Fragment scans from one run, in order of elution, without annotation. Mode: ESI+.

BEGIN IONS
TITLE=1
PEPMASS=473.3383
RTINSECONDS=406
159.0435 27
163.1053 17
188.0543 22
188.1198 29
190.0383 14
217.0740 28
266.1936 23
267.0190 24
270.1602 18
298.3217 23
299.2333 17
314.2846 24
315.2698 22
335.1775 16
337.0933 28
337.2469 19
359.0773 17
365.1333 23
383.9951 17
387.1607 29
392.1306 15
396.2284 20
401.1922 17
419.1815 24
419.3242 21
433.1385 22
438.3318 13
452.2797 20
464.3292 25
470.3789 25
471.1691 20
471.3090 23
471.3214 21
473.3446 100
END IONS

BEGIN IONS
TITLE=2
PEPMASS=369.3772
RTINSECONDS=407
115.0878 38
116.0678 36
125.0904 27
171.0074 29
215.1633 26
227.1827 26
264.1775 47
271.9920 38
276.2164 40
281.8483 23
283.1228 27
283.2635 31
323.1926 28
324.3205 100
325.3332 55
327.1989 45
328.1961 38
329.1976 64
334.0124 31
345.2174 26
346.2018 38
347.1987 24
353.3112 24
359.9823 42
365.9514 31
366.3055 28
367.1391 88
367.1756 26
367.2430 43
END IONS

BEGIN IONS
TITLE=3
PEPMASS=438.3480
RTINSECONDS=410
114.0886 4
127.1153 4
132.1024 4
133.1154 3
135.0536 4
155.0602 4
171.1168 3
196.1197 4
213.1681 4
215.1399 4
217.1883 4
263.1369 4
276.0775 4
281.2405 4
293.8148 4
304.9585 5
309.2730 4
315.1784 7
325.2355 12
326.2383 4
352.7690 4
357.1526 6
388.1521 4
409.3136 3
410.0952 3
419.2793 3
424.3809 4
436.2465 4
436.3116 3
436.3629 4
438.3544 100
END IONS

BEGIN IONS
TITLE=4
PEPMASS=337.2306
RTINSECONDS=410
123.0442 8
170.0951 11
173.1353 7
203.9904 9
235.1899 8
279.1749 6
293.8182 7
294.2038 9
296.3002 2
319.2118 10
327.2233 10
333.8997 4
335.2576 8
337.2348 100
END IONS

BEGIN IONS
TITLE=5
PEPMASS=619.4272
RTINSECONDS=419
156.0729 3
178.1148 5
197.1326 5
242.7769 5
243.1243 4
281.1434 3
301.2159 5
309.1642 5
313.2511 4
325.2170 5
336.2857 3
350.1976 4
372.1604 4
374.1789 4
385.1967 3
386.1700 5
397.2388 4
399.2406 4
399.2843 3
413.3052 4
421.3067 4
461.3526 5
468.5152 4
478.2238 5
491.2645 3
505.3125 4
531.3842 4
537.2940 5
539.3512 4
561.8844 3
587.1866 4
587.4037 3
605.5931 3
616.4731 3
617.4299 3
619.4344 100
END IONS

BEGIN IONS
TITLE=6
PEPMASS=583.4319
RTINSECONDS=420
111.0834 25
113.1343 31
117.0925 32
133.0848 77
138.1005 33
151.0734 26
151.1199 25
177.1154 60
178.1148 29
196.0860 32
213.2214 52
221.1342 100
257.2411 43
258.2483 31
265.1624 79
281.2035 30
301.2723 31
302.2819 28
332.1812 31
347.1835 24
379.3053 24
407.2701 27
415.2483 50
415.2731 27
419.3562 25
421.9769 30
451.3610 27
483.7587 32
495.3857 32
539.4199 57
549.3442 28
580.3868 30
581.2275 28
581.3388 28
581.3668 35
583.4387 87
END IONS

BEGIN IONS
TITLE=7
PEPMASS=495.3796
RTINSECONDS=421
82.1053 15
86.0894 17
117.0895 21
129.0682 18
133.0863 100
156.0915 18
161.1209 18
169.1918 33
177.1074 35
180.1233 18
213.2170 26
221.1359 24
234.1682 16
257.2513 22
258.2505 15
262.9623 16
276.9311 16
283.1718 15
285.1859 18
293.9441 24
301.2718 39
310.3377 14
327.1996 40
361.2412 19
366.2823 15
377.2112 16
385.1746 26
396.2279 15
407.3300 21
412.4762 14
417.7153 22
453.1642 20
453.3463 22
454.1731 15
491.1763 15
493.3560 31
END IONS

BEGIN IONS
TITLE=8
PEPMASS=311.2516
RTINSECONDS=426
121.1068 4
121.1221 3
125.1327 4
130.0288 2
133.0993 5
135.0397 4
140.1572 6
149.1326 6
162.1788 5
163.1459 6
167.1101 4
178.1442 3
178.9074 4
197.1607 4
207.1780 4
213.1884 4
225.1771 4
237.2117 4
237.9326 6
242.9477 4
247.2446 4
259.9919 2
269.7677 6
282.7880 5
291.2208 4
309.1396 5
309.1985 11
311.2556 100
END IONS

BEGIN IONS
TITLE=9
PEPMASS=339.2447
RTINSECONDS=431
77.9273 16
95.0812 17
147.1030 22
153.0743 13
170.0046 20
216.0990 21
235.1964 14
247.2451 18
275.2783 16
275.7607 15
277.2202 13
286.8732 24
290.7936 19
293.2070 34
293.2834 12
294.2214 17
295.2226 16
298.1331 13
298.8656 9
299.1753 7
299.2614 14
321.1534 23
323.1718 18
325.9363 13
337.1042 100
337.1633 19
337.2620 12
337.3643 12
337.4155 6
337.7300 9
339.2497 59
END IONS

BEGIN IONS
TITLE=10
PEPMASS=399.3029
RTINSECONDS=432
76.0934 27
76.8959 20
107.0864 22
121.8507 19
159.0790 28
167.0076 26
227.9939 22
238.2218 23
249.1107 21
258.8897 22
280.1607 37
281.1510 29
285.1695 20
291.2316 29
293.2186 27
298.0850 29
307.8577 24
311.2942 100
312.3088 22
329.2144 20
336.2576 25
339.2570 25
344.1466 20
351.1716 24
355.7742 30
363.0528 31
383.3096 26
386.8560 24
390.7452 24
396.0786 30
397.2892 21
397.3233 33
END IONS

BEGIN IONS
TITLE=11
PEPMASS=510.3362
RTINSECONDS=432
113.0940 11
135.1210 9
164.1295 8
183.2142 10
189.1179 8
189.1590 9
199.1503 9
203.1815 8
227.2401 12
231.1512 12
261.1874 9
267.1106 8
267.1757 11
273.3367 13
281.1777 8
288.3077 9
308.7978 7
311.2956 100
312.2999 25
313.2838 13
327.1967 15
337.3132 8
377.7228 9
391.2490 9
415.2145 11
416.1925 7
430.3835 17
468.1635 8
475.2919 12
477.7771 9
495.7716 9
495.9534 10
496.3435 8
501.1484 8
507.3295 9
508.3117 8
END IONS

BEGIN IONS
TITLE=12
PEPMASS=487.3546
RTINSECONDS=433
165.1787 4
167.0565 3
169.1622 4
192.1021 5
213.1514 4
217.1799 3
232.1357 5
241.1646 4
281.1910 3
285.1700 4
294.0303 5
296.3419 3
308.1464 3
324.1852 3
333.1952 4
333.2932 4
346.1174 6
351.2424 5
363.7471 3
373.3605 3
379.1902 5
384.2103 3
385.4089 4
418.2618 6
439.2623 3
440.2390 3
441.3129 4
445.1133 3
484.7939 7
485.1314 4
485.4207 4
487.3604 100
END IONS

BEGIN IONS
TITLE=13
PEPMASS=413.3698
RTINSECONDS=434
135.1161 41
173.1405 42
180.1743 32
225.1593 31
237.9205 25
251.2415 28
260.7693 44
280.2668 23
283.2569 22
297.2775 28
299.1851 40
309.8124 24
311.2937 100
311.6684 36
312.2942 31
315.2910 25
324.3423 28
334.8132 34
342.4128 30
343.2309 25
347.2619 24
363.2456 37
371.1709 32
373.2406 40
385.2246 28
394.2342 45
395.2623 19
395.3669 34
397.6837 18
404.2477 26
405.0605 25
411.2690 27
411.3214 34
411.6969 29
END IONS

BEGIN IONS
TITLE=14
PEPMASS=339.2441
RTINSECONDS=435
145.1012 12
168.0945 23
182.9716 19
194.1208 17
200.9517 10
203.2379 11
209.1106 13
218.0428 16
231.2447 5
279.1717 16
288.1620 19
296.2969 14
300.7916 5
301.8523 14
302.3055 19
313.1460 11
313.7062 17
320.2546 15
336.0600 12
337.1041 100
337.2030 13
END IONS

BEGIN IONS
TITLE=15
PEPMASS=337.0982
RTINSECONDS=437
126.9763 11
174.7971 6
194.7925 4
199.0237 7
209.1049 8
217.0389 7
225.2221 9
293.2182 8
295.2256 7
303.2648 10
314.1506 8
318.1886 7
320.2903 6
329.0442 8
335.2374 8
337.1033 100
END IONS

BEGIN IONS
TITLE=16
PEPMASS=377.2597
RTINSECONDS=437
99.9730 9
121.9362 14
133.0879 14
151.1031 14
176.1919 12
183.2059 12
195.1204 10
227.0508 12
235.0954 6
255.0321 8
270.1538 12
280.3402 7
294.1289 7
301.2717 12
312.1571 9
339.1832 11
339.2492 11
342.2251 15
375.0926 11
375.2477 22
375.2892 7
375.3393 5
377.2652 100
END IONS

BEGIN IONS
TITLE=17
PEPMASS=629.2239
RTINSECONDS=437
137.1295 16
176.1443 17
186.0998 16
187.1058 13
193.0989 16
232.1263 23
247.1853 17
261.1104 15
273.1784 22
299.9535 14
303.0950 14
307.2499 14
317.2060 14
326.2631 14
329.1634 13
338.1064 13
365.1487 16
410.1317 16
428.3429 16
436.2675 15
437.3824 17
443.3398 17
451.3153 15
455.2179 18
457.3336 19
469.3134 15
489.3351 27
513.3718 15
545.3872 16
593.8719 16
595.4833 15
606.3585 14
613.4760 15
626.9132 22
627.3738 17
629.2284 100
END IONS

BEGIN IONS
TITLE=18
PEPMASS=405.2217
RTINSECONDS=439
135.0536 28
201.1604 22
225.1204 9
231.1145 20
233.9979 30
250.1542 15
283.2635 20
292.0434 29
293.1430 13
293.1805 17
294.0672 21
297.1813 37
303.7501 13
307.2288 20
324.0483 13
325.0128 15
325.2677 100
325.3143 25
325.9105 11
325.9644 8
326.2774 45
326.8382 7
327.1081 6
327.2773 8
337.1078 18
337.2284 17
363.1962 7
367.1936 12
374.1832 3
379.1856 15
382.9972 16
385.3026 16
403.1359 20
403.2794 36
403.3397 13
END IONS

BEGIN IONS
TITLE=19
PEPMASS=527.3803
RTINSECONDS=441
93.8661 16
136.0060 18
171.1169 16
203.1755 16
225.1265 18
246.1412 22
257.1150 22
291.2209 23
293.2931 20
299.2127 21
326.1873 16
327.1977 19
327.2666 20
328.1999 21
331.3117 16
354.2436 21
362.7527 27
383.1882 23
411.2287 17
413.9495 17
414.2613 16
438.3652 22
451.3279 16
453.2877 18
455.3070 21
459.7303 20
509.4123 51
510.3937 23
510.4068 15
513.0966 15
524.3140 25
524.3659 22
525.2594 16
525.7020 17
527.3850 100
END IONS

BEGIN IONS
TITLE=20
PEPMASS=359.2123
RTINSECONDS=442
162.9046 7
164.0956 7
185.0099 6
200.9968 15
210.0788 20
228.0656 13
229.2153 17
263.2339 17
269.1830 17
299.1886 6
300.1223 13
327.2522 12
342.8439 3
353.2179 10
357.2129 11
357.2392 9
357.2940 11
357.3596 6
359.2167 100
END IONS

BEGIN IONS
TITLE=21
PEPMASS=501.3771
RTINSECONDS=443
102.0612 9
151.1493 9
152.9901 7
158.9631 8
179.8003 9
193.1595 9
199.1414 7
211.2054 8
220.1194 8
231.1354 8
233.1217 7
235.0859 7
239.1159 14
250.1799 9
269.2251 11
271.1521 10
273.1793 100
274.1827 17
310.3027 8
333.2015 8
341.7976 12
365.2774 7
366.2747 7
369.1831 9
372.7943 7
421.1884 9
429.3397 8
430.3176 9
440.3337 7
446.7260 7
457.3515 7
481.3541 7
482.3721 8
498.3217 9
499.2729 7
499.3865 22
END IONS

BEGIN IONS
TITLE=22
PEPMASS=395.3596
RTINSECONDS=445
91.0529 52
107.0945 51
133.0994 60
135.1092 72
145.0940 76
160.1176 52
178.1231 85
181.1240 66
199.1810 64
209.1193 48
230.1624 73
238.1631 22
241.2013 46
262.9272 66
264.2650 42
285.1710 72
287.2707 70
313.1777 54
334.1545 69
354.0451 49
359.2434 54
366.1801 76
377.3218 100
378.3298 33
379.3137 42
387.8661 52
393.2509 52
393.3134 48
393.3528 55
END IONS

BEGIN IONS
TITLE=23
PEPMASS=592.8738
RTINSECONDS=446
235.1411 19
252.8784 25
261.1307 25
261.1584 28
277.1800 22
279.1584 22
309.2942 17
311.1833 24
311.2597 33
320.1763 19
365.2399 19
377.2610 19
403.2960 18
405.2649 16
417.7526 22
433.3623 16
441.2621 20
481.2980 17
497.2566 21
524.8262 16
527.3416 17
534.7075 23
547.4715 16
553.3456 21
572.4412 18
575.3879 22
581.3765 19
581.4144 21
589.4146 19
589.6274 17
590.3885 34
590.4225 27
591.1926 16
591.3480 26
591.3649 46
592.8812 100
END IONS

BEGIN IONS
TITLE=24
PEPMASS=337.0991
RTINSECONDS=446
116.9164 100
131.0864 80
147.9804 48
151.0933 87
159.1189 77
223.1153 72
224.1660 79
239.1347 74
256.9938 62
259.0879 54
264.0936 59
303.2995 77
334.9190 36
335.1395 54
335.2632 85
END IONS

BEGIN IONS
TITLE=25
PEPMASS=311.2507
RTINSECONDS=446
91.0739 6
95.0501 5
110.0122 5
124.9904 3
145.0917 4
153.1308 4
163.1182 5
166.1392 4
183.1010 6
213.0928 5
233.1130 8
235.1321 3
266.8860 7
290.2099 4
291.0446 2
291.9111 8
293.7264 2
293.7537 2
309.0320 5
309.1291 14
309.1614 3
311.2544 100
END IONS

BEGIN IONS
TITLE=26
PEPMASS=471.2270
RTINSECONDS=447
109.0976 58
113.1045 44
121.1069 74
123.0841 32
124.0775 47
142.9401 100
190.1675 43
191.1816 52
193.1571 43
195.1067 36
198.1487 36
204.1954 42
217.1680 45
255.9771 47
277.0079 53
336.9876 41
337.2946 43
342.1811 48
369.3062 26
372.2611 33
382.9743 30
385.4360 26
391.3353 39
403.3003 36
404.2401 36
406.2635 67
409.0846 38
410.1722 49
421.2301 44
423.2504 32
453.4364 39
454.3610 43
468.8309 31
469.3353 41
469.4129 26
469.4474 25
END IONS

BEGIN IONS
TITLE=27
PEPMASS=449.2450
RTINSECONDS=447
126.1211 11
177.0967 7
187.1195 6
226.9460 10
229.8849 10
253.1920 6
259.0977 14
267.1657 9
280.9872 9
293.0037 7
331.2649 8
368.4308 9
369.1953 7
369.2946 100
369.9223 11
370.3011 33
371.3153 11
371.7368 6
372.1152 9
378.3029 4
381.1575 11
401.7549 6
401.8985 7
409.1973 6
414.2738 9
417.1429 8
424.2665 12
428.3637 6
429.2910 12
431.3389 5
446.2895 10
446.3988 8
447.1771 11
447.2361 10
447.3104 10
447.3792 7
END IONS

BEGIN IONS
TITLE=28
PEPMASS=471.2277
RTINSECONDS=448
131.0911 12
134.1048 17
142.9349 17
143.0040 19
189.2300 17
201.8756 15
291.0209 15
291.8465 17
296.2698 11
323.0070 13
342.1333 16
367.2896 23
394.3532 18
425.2183 6
435.3438 19
435.4992 6
451.2142 11
453.3009 7
454.3397 14
456.2040 11
467.3024 17
467.9178 11
469.4863 17
471.2343 100
END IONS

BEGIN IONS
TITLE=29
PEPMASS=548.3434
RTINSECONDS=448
107.0122 42
111.0795 47
121.0719 35
217.1593 44
234.1749 34
251.1693 36
265.1331 38
265.1688 58
289.1294 44
311.2543 35
332.2401 58
366.3061 48
403.2644 52
406.2596 39
412.2913 38
415.2630 52
433.2053 43
449.2841 35
449.3263 35
465.1836 34
476.2554 36
481.2373 45
504.8174 33
505.2183 35
507.2664 34
512.3085 52
515.7922 34
526.6156 40
537.7775 54
545.3460 66
545.3958 100
545.8782 39
546.3904 44
546.4096 47
END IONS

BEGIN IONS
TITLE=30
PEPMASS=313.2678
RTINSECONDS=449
101.0586 16
110.1041 10
116.0809 22
140.1103 13
149.0586 19
221.2257 8
232.0325 7
239.2304 16
249.2677 12
257.2493 4
276.2730 15
297.2744 20
298.3083 11
300.7678 17
311.1244 16
311.1805 19
311.2556 100
311.2979 21
311.7250 7
END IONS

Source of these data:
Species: Homo sapiens
Instrument: maXis
Preparation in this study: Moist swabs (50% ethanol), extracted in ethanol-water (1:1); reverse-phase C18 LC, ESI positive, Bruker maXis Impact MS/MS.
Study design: Skin swabs from many body sites of two healthy volunteers were analysed by LC-MS/MS to map the molecular composition of the skin surface in 3D. Beauty products used by the subjects and blanks are also included.
Run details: clinical group: healthy; material: skin swab; extract: ethanol-water (1:1); method: electrospray ionization (positive), C18 reverse phase, maXis Impact
Study: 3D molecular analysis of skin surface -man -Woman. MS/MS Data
